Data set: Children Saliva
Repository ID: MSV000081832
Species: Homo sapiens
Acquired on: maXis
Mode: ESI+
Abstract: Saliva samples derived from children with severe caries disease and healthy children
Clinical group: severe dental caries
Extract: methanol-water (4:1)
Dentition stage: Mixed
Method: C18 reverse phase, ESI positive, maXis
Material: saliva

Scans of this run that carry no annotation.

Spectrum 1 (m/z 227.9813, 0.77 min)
(96.9598, 158)
(97.9641, 164)
(98.0598, 123)
(105.9346, 201)
(117.9380, 119)
(117.9756, 151)
(126.0921, 108)
(128.9497, 301)
(145.9289, 117)
(164.9440, 90)
(169.9749, 188)
(181.9491, 186)
(183.1087, 33)
(184.9688, 192)
(186.0781, 145)
(186.9554, 999)
(204.9651, 207)
(205.9688, 108)
(209.0958, 113)
(211.1210, 168)
(227.9852, 143)

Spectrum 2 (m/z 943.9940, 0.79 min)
(322.8457, 63)
(394.9743, 90)
(429.7802, 82)
(709.1593, 77)
(887.8434, 92)
(909.6954, 48)
(943.9945, 999)

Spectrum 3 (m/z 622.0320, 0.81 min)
(204.9584, 14)
(225.8970, 17)
(228.9089, 19)
(229.9167, 31)
(245.9279, 20)
(247.9326, 22)
(249.9346, 29)
(267.9400, 30)
(269.9420, 15)
(269.9713, 19)
(287.9504, 15)
(289.9473, 22)
(316.9497, 17)
(331.9480, 46)
(351.0147, 17)
(352.9488, 39)
(368.8557, 22)
(395.9700, 15)
(399.7250, 15)
(413.9839, 42)
(435.9446, 16)
(452.9808, 24)
(455.9890, 42)
(478.9845, 15)
(516.7756, 18)
(580.6210, 23)
(602.0432, 21)
(622.0285, 999)

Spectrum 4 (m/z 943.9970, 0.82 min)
(323.1462, 144)
(345.9737, 86)
(425.7610, 142)
(448.2071, 63)
(534.6937, 99)
(561.7238, 139)
(608.7238, 99)
(682.0009, 126)
(742.2930, 178)
(810.5455, 79)
(858.0364, 103)
(864.7491, 74)
(943.9988, 999)

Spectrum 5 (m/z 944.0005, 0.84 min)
(255.2304, 129)
(337.9683, 97)
(386.8403, 97)
(412.7340, 83)
(517.9097, 83)
(815.7888, 114)
(943.9894, 999)

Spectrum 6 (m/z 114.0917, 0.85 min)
(113.9627, 276)
(114.0913, 999)

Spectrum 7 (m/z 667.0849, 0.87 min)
(214.9917, 59)
(225.9295, 30)
(228.8937, 31)
(232.9267, 105)
(307.1904, 42)
(331.9464, 57)
(349.9675, 43)
(351.8607, 36)
(354.1170, 56)
(458.9701, 37)
(477.9888, 51)
(478.9710, 41)
(483.1474, 26)
(509.0089, 49)
(540.0063, 48)
(541.8190, 43)
(558.0165, 42)
(611.0386, 42)
(616.8455, 47)
(622.0272, 999)
(622.1193, 49)
(622.2055, 27)
(623.0384, 167)
(624.0438, 29)
(626.3899, 28)
(626.4896, 23)
(634.0657, 34)
(634.7034, 24)

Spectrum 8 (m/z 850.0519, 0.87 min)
(175.9889, 68)
(384.8212, 72)
(398.1912, 54)
(446.7295, 29)
(516.9705, 62)
(552.6255, 16)
(598.6953, 35)
(655.9710, 103)
(675.9664, 20)
(692.5084, 48)
(710.8591, 56)
(807.5504, 43)
(808.0078, 999)
(808.9866, 127)

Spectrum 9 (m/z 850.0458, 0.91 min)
(226.1039, 192)
(236.9635, 180)
(274.9732, 225)
(299.9231, 157)
(313.9713, 128)
(324.8669, 157)
(349.9525, 81)
(431.9393, 59)
(463.7398, 142)
(471.9609, 190)
(532.0175, 88)
(646.2177, 69)
(650.7457, 28)
(675.9868, 337)
(695.9791, 104)
(719.6434, 76)
(770.7477, 206)
(792.7891, 140)
(807.9412, 90)
(808.0056, 999)
(808.9401, 57)
(809.0210, 698)

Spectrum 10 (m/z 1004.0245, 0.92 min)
(372.9777, 90)
(757.6594, 58)
(871.0239, 47)
(933.6956, 92)
(943.9846, 999)
(944.0835, 137)
(944.1535, 76)
(944.2989, 132)
(944.6408, 40)
(944.9843, 155)
(946.0246, 108)

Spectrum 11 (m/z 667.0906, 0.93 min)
(168.9928, 66)
(224.9530, 15)
(227.9207, 46)
(266.9803, 58)
(269.9990, 28)
(351.9590, 46)
(394.9854, 68)
(395.9677, 66)
(413.9756, 46)
(451.9185, 33)
(476.0004, 87)
(478.0188, 18)
(526.8992, 73)
(540.0116, 45)
(595.8221, 37)
(604.7331, 53)
(612.6726, 16)
(621.9184, 37)
(622.0317, 999)
(622.0962, 60)
(622.2429, 60)
(623.0289, 310)
(623.9644, 77)
(624.0432, 101)
(624.1106, 25)
(626.0213, 28)
(626.6148, 69)
(631.7471, 34)

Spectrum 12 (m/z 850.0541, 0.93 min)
(83.0216, 178)
(225.9249, 276)
(228.9010, 106)
(229.1220, 233)
(245.9362, 180)
(248.9236, 170)
(267.9882, 161)
(304.9198, 209)
(309.9725, 216)
(411.9495, 135)
(451.9681, 127)
(481.0084, 120)
(495.7584, 60)
(524.0488, 125)
(529.8250, 163)
(543.9863, 170)
(544.9799, 209)
(563.9584, 178)
(644.0154, 168)
(675.9689, 91)
(718.1031, 149)
(807.9972, 999)
(808.0958, 259)
(808.2078, 146)
(808.9678, 122)
(809.0063, 271)
(809.1929, 135)
(850.0422, 728)

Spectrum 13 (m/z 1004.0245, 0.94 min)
(371.1047, 124)
(502.9529, 36)
(639.0800, 75)
(641.9001, 102)
(658.8853, 124)
(775.0527, 223)
(783.5792, 136)
(815.8519, 49)
(819.5764, 85)
(930.4163, 119)
(943.8853, 56)
(943.9910, 999)
(944.9947, 584)
(945.9984, 141)
(964.2597, 56)

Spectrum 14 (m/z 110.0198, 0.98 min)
(78.0028, 542)
(87.0085, 628)
(99.0106, 728)
(110.0183, 999)

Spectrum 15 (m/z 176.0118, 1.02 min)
(97.9667, 52)
(112.0757, 204)
(116.9720, 97)
(118.9355, 213)
(124.9993, 109)
(158.0019, 999)
(158.1176, 178)

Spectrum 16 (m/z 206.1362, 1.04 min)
(117.9330, 89)
(128.9490, 59)
(145.9292, 85)
(146.0618, 185)
(163.9380, 97)
(170.1224, 106)
(175.1118, 85)
(176.1158, 73)
(188.0406, 109)
(188.0743, 196)
(188.1328, 110)
(189.0135, 59)
(206.1396, 999)

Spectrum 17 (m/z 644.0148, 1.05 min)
(133.0588, 264)
(133.0926, 40)
(356.6774, 63)
(526.2457, 117)
(546.5460, 200)
(550.6956, 144)
(552.6887, 120)
(582.6853, 124)
(640.1898, 174)
(644.0146, 999)

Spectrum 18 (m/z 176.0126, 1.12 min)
(106.9921, 101)
(125.0056, 45)
(130.0047, 100)
(139.0005, 138)
(151.9385, 128)
(158.0061, 999)
(158.9685, 121)
(159.9583, 106)
(176.0103, 121)

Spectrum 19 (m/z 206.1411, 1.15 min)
(76.0935, 60)
(125.9603, 43)
(128.9495, 62)
(145.9353, 32)
(160.0456, 68)
(176.9695, 64)
(186.9609, 129)
(188.0711, 275)
(188.1287, 116)
(189.0658, 60)
(189.1267, 20)
(206.1390, 999)

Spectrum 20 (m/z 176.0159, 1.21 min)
(106.9900, 119)
(124.9684, 142)
(124.9976, 186)
(128.9553, 173)
(132.9977, 249)
(135.9478, 221)
(146.9588, 140)
(151.9354, 145)
(157.9776, 196)
(158.0024, 999)
(159.0117, 33)

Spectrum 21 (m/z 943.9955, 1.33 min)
(472.8697, 51)
(543.8548, 99)
(633.8210, 159)
(684.7459, 74)
(688.9503, 112)
(733.1239, 33)
(743.9094, 56)
(788.7629, 106)
(825.4932, 32)
(837.4814, 40)
(844.9388, 73)
(850.6724, 73)
(850.8642, 33)
(879.9456, 44)
(884.9589, 94)
(899.0228, 45)
(944.0016, 999)

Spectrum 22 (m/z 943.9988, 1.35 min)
(270.7921, 71)
(504.7712, 61)
(549.8069, 60)
(629.6135, 56)
(756.6899, 69)
(782.7042, 27)
(848.7063, 60)
(943.9884, 999)

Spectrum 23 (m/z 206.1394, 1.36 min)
(159.9922, 122)
(170.1193, 145)
(171.1270, 109)
(181.9478, 127)
(186.9613, 161)
(188.9847, 42)
(189.0728, 44)
(206.1410, 999)

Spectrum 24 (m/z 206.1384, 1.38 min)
(102.0567, 251)
(128.9534, 215)
(168.9651, 245)
(186.9531, 215)
(188.1273, 65)
(189.1345, 181)
(206.1409, 999)

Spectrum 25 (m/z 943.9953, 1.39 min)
(323.0614, 143)
(338.9991, 119)
(391.8942, 90)
(451.4838, 120)
(473.0239, 108)
(531.8099, 104)
(714.7570, 78)
(732.9373, 56)
(763.7391, 46)
(784.7468, 88)
(818.7712, 38)
(827.5348, 63)
(943.9835, 999)

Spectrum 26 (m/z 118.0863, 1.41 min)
(117.0574, 284)
(118.0867, 999)
(118.1261, 215)
(118.2634, 85)
(118.3976, 76)

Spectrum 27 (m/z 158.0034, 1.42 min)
(95.9771, 248)
(100.9299, 147)
(106.9923, 300)
(115.9665, 268)
(116.9738, 253)
(138.9673, 202)
(141.9581, 155)
(158.0016, 999)

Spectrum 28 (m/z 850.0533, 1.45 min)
(228.1281, 121)
(228.9185, 136)
(250.9145, 91)
(317.9213, 136)
(319.9262, 86)
(320.9042, 114)
(431.9503, 108)
(469.9316, 177)
(523.9464, 147)
(544.9484, 183)
(563.9596, 181)
(612.2115, 86)
(613.2300, 155)
(614.2944, 37)
(675.9827, 99)
(687.5715, 76)
(714.7449, 216)
(716.8318, 160)
(721.1360, 88)
(732.7390, 117)
(808.0068, 999)
(808.9719, 130)
(809.0197, 442)
(850.0472, 328)

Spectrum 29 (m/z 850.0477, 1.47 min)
(210.1358, 97)
(227.9314, 213)
(228.1165, 335)
(319.9265, 149)
(411.9275, 140)
(422.7424, 46)
(503.9359, 247)
(523.9324, 189)
(556.0262, 265)
(561.9714, 168)
(574.0439, 125)
(583.9843, 107)
(605.5912, 137)
(627.9757, 107)
(630.7606, 317)
(675.9750, 113)
(750.7830, 192)
(764.2175, 43)
(790.9898, 186)
(804.2096, 168)
(808.0036, 999)
(808.9737, 152)
(809.0120, 189)
(809.2461, 100)
(809.5656, 76)
(850.0432, 533)

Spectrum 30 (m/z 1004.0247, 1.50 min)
(476.8265, 77)
(494.7664, 126)
(687.6668, 90)
(716.6445, 70)
(744.9721, 68)
(762.3231, 113)
(834.6700, 72)
(912.8522, 104)
(926.3184, 104)
(928.9119, 23)
(943.9777, 999)
(944.9847, 207)
(945.0419, 58)
(945.4722, 74)
(949.5981, 43)
(958.9847, 59)
(982.5638, 45)

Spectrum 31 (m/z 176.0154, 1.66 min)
(92.8972, 200)
(107.0095, 60)
(116.9762, 296)
(121.0316, 160)
(125.0046, 187)
(128.9547, 136)
(130.0906, 189)
(140.1119, 131)
(141.0817, 136)
(146.9609, 53)
(150.0069, 154)
(155.9848, 56)
(158.0032, 999)
(158.9560, 113)
(159.9465, 102)

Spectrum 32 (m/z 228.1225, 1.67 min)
(118.9359, 175)
(123.9686, 139)
(145.9510, 113)
(158.9628, 109)
(163.9365, 159)
(165.1104, 137)
(170.0864, 245)
(181.9498, 199)
(186.9538, 456)
(193.1606, 139)
(193.9283, 157)
(203.0279, 133)
(204.9680, 113)
(212.0924, 137)
(228.1232, 999)

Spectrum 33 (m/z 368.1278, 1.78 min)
(107.0670, 59)
(160.0414, 80)
(161.0395, 132)
(174.0595, 262)
(192.0639, 105)
(198.9661, 74)
(244.0775, 81)
(251.0085, 156)
(261.1118, 119)
(274.0954, 123)
(279.1082, 110)
(284.1785, 96)
(299.1249, 110)
(306.1357, 108)
(307.1198, 122)
(324.1364, 999)
(324.9675, 95)
(326.1350, 113)
(327.0263, 33)
(330.1714, 65)
(333.0638, 44)
(333.2139, 18)
(333.8726, 29)
(334.6914, 44)
(335.0777, 101)
(335.3380, 47)
(350.0736, 104)

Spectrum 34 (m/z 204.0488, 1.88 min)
(97.9844, 37)
(105.0625, 53)
(118.0408, 52)
(139.0171, 68)
(145.9277, 77)
(160.0441, 115)
(162.0423, 81)
(163.9369, 88)
(174.1114, 92)
(176.9834, 42)
(179.9902, 49)
(184.9723, 49)
(186.9583, 94)
(187.0247, 730)
(198.9125, 25)
(204.0477, 999)

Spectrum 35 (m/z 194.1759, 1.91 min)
(129.9780, 999)
(137.0975, 161)

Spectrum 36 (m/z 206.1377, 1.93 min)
(80.9495, 337)
(95.0481, 156)
(105.0647, 246)
(120.0776, 333)
(160.0439, 655)
(162.0353, 166)
(164.0173, 373)
(170.1145, 539)
(175.0872, 228)
(184.1071, 98)
(188.0266, 561)
(188.1321, 174)
(189.0144, 576)
(192.0690, 319)
(206.1366, 999)

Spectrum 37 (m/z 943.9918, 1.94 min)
(128.9725, 966)
(319.1187, 801)
(402.1932, 999)
(567.9000, 724)
(573.6220, 713)
(624.0333, 626)
(674.6127, 922)
(823.7469, 549)
(869.6140, 648)
(908.1804, 648)

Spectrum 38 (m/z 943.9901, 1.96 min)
(129.0505, 194)
(229.1253, 206)
(397.9455, 203)
(486.8805, 51)
(534.0602, 113)
(689.0341, 134)
(829.7227, 119)
(836.9528, 137)
(839.7547, 236)
(864.4763, 125)
(882.3661, 146)
(891.2120, 54)
(904.3825, 107)
(941.6994, 110)
(943.9950, 999)

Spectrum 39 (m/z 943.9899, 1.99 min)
(327.9931, 126)
(377.9826, 116)
(462.9260, 163)
(477.0651, 120)
(508.7899, 62)
(596.2930, 90)
(627.0222, 116)
(640.8250, 109)
(657.0324, 90)
(679.9681, 111)
(689.8481, 94)
(725.9916, 169)
(735.8127, 77)
(742.6355, 152)
(746.5836, 88)
(774.9527, 94)
(775.6280, 126)
(785.7841, 154)
(816.6879, 88)
(867.7655, 47)
(871.8789, 71)
(943.9868, 999)

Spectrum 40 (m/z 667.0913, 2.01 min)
(227.9942, 43)
(241.0918, 87)
(269.9359, 42)
(274.9377, 49)
(289.9495, 56)
(290.9217, 47)
(306.7609, 54)
(309.9559, 38)
(310.8785, 40)
(331.9486, 64)
(351.9746, 54)
(374.1942, 54)
(413.9763, 135)
(428.9266, 39)
(455.9745, 50)
(457.9886, 67)
(475.9842, 107)
(496.1776, 51)
(534.9374, 35)
(558.0543, 35)
(564.9446, 66)
(568.1859, 38)
(598.0049, 50)
(614.8972, 54)
(617.1000, 62)
(622.0308, 999)
(623.0302, 67)
(624.0778, 37)

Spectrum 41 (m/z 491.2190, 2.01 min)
(82.0297, 50)
(154.0503, 164)
(171.0713, 69)
(182.0408, 125)
(183.1449, 109)
(223.0540, 132)
(228.9511, 139)
(229.1546, 999)
(246.0230, 125)
(264.0717, 112)
(268.0088, 135)
(282.8169, 39)
(303.7903, 121)
(313.2020, 130)
(314.1478, 164)
(323.0739, 137)
(338.1696, 162)
(357.9485, 119)
(388.2127, 98)
(394.7757, 85)
(425.9663, 130)
(428.0246, 116)
(445.7669, 73)
(453.7983, 151)
(463.4798, 146)
(473.1834, 148)
(475.2090, 100)

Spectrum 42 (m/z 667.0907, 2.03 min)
(212.9814, 72)
(269.9669, 48)
(274.9271, 91)
(287.9376, 120)
(306.8172, 14)
(319.1673, 15)
(331.9559, 39)
(335.2400, 18)
(351.9766, 57)
(393.9658, 42)
(413.9649, 46)
(415.9875, 59)
(455.9849, 47)
(476.0051, 63)
(512.9242, 52)
(530.7297, 91)
(539.9993, 86)
(540.9985, 30)
(570.8956, 37)
(620.9636, 30)
(622.0287, 999)
(623.0340, 201)
(623.6470, 13)
(624.0307, 89)
(650.1906, 22)

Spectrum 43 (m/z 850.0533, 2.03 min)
(299.9182, 233)
(319.9306, 47)
(359.9446, 99)
(360.9303, 107)
(380.9401, 35)
(518.0516, 62)
(530.8667, 109)
(538.5508, 124)
(542.8954, 109)
(543.9393, 149)
(583.9693, 196)
(629.1619, 128)
(635.9734, 66)
(675.9820, 258)
(676.0182, 210)
(680.9473, 184)
(686.0540, 87)
(693.9892, 74)
(696.0216, 145)
(722.9449, 76)
(771.6365, 149)
(807.9983, 999)
(809.2100, 39)
(810.0233, 66)
(850.0477, 535)

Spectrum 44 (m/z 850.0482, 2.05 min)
(249.8996, 144)
(263.0638, 183)
(289.8647, 152)
(339.9282, 132)
(433.7898, 110)
(439.9338, 102)
(451.9654, 165)
(471.9491, 134)
(543.9558, 169)
(563.9782, 72)
(578.2476, 166)
(580.9929, 80)
(635.9506, 78)
(636.9827, 130)
(637.6146, 110)
(638.8427, 118)
(655.9717, 108)
(657.9899, 98)
(673.5610, 80)
(675.9844, 126)
(730.7822, 86)
(769.6835, 132)
(807.8495, 118)
(808.0040, 999)
(810.0861, 84)
(837.7171, 70)
(839.5521, 72)
(850.0517, 451)

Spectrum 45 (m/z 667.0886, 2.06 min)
(187.9627, 40)
(227.9043, 37)
(249.9295, 53)
(274.9309, 43)
(290.9281, 59)
(291.9970, 56)
(331.8477, 63)
(335.0302, 50)
(350.1149, 53)
(374.0251, 33)
(382.1244, 40)
(415.9658, 124)
(456.0057, 45)
(476.0094, 33)
(478.7624, 45)
(521.5200, 56)
(534.9301, 40)
(538.2277, 72)
(539.9250, 33)
(540.0016, 86)
(558.0118, 56)
(622.0264, 999)
(622.1061, 53)
(623.0284, 210)
(624.0080, 44)
(624.0466, 49)
(628.1639, 69)
(640.4385, 43)

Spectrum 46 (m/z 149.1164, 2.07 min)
(117.0897, 460)
(130.0069, 881)
(131.0124, 853)
(131.9229, 382)
(132.0003, 999)

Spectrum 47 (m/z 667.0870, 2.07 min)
(231.9038, 54)
(243.9368, 92)
(284.0750, 48)
(331.9553, 140)
(351.9572, 55)
(377.0060, 61)
(377.8738, 77)
(391.9638, 47)
(393.9745, 51)
(394.0292, 50)
(409.1247, 68)
(413.9631, 60)
(414.9823, 93)
(415.9693, 48)
(440.8271, 63)
(455.9946, 87)
(457.9762, 46)
(475.9986, 78)
(540.0089, 77)
(558.0202, 65)
(582.0305, 49)
(590.2117, 96)
(592.8573, 79)
(622.0281, 999)
(622.1662, 63)
(623.0255, 137)
(623.0768, 46)
(627.3707, 55)

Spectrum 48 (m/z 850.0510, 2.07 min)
(171.0981, 95)
(227.9204, 111)
(228.1230, 293)
(248.8906, 119)
(258.9570, 46)
(328.9666, 76)
(417.1305, 122)
(482.9908, 24)
(549.0441, 128)
(563.9733, 36)
(652.9525, 32)
(660.8194, 65)
(686.6647, 84)
(694.9870, 65)
(780.7856, 116)
(808.0094, 999)
(809.0228, 76)
(810.0076, 90)
(820.0562, 57)
(850.0501, 279)

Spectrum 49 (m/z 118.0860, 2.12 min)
(112.9801, 283)
(118.0859, 999)

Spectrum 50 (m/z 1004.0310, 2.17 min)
(423.9314, 102)
(460.8713, 157)
(465.0244, 115)
(475.7932, 165)
(477.4754, 224)
(615.8206, 98)
(666.8307, 54)
(718.0041, 120)
(749.9402, 76)
(808.9666, 83)
(867.1863, 61)
(922.4875, 109)
(943.9072, 63)
(944.0051, 999)
(944.1290, 104)
(944.9893, 403)
(946.0394, 120)

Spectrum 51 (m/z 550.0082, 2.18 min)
(115.9597, 423)
(202.0046, 245)
(222.0139, 390)
(300.8794, 318)
(301.9265, 216)
(345.1604, 322)
(365.2947, 55)
(391.0274, 394)
(391.1277, 390)
(506.8016, 224)
(509.8184, 254)
(510.4699, 220)
(519.1075, 428)
(526.9922, 999)
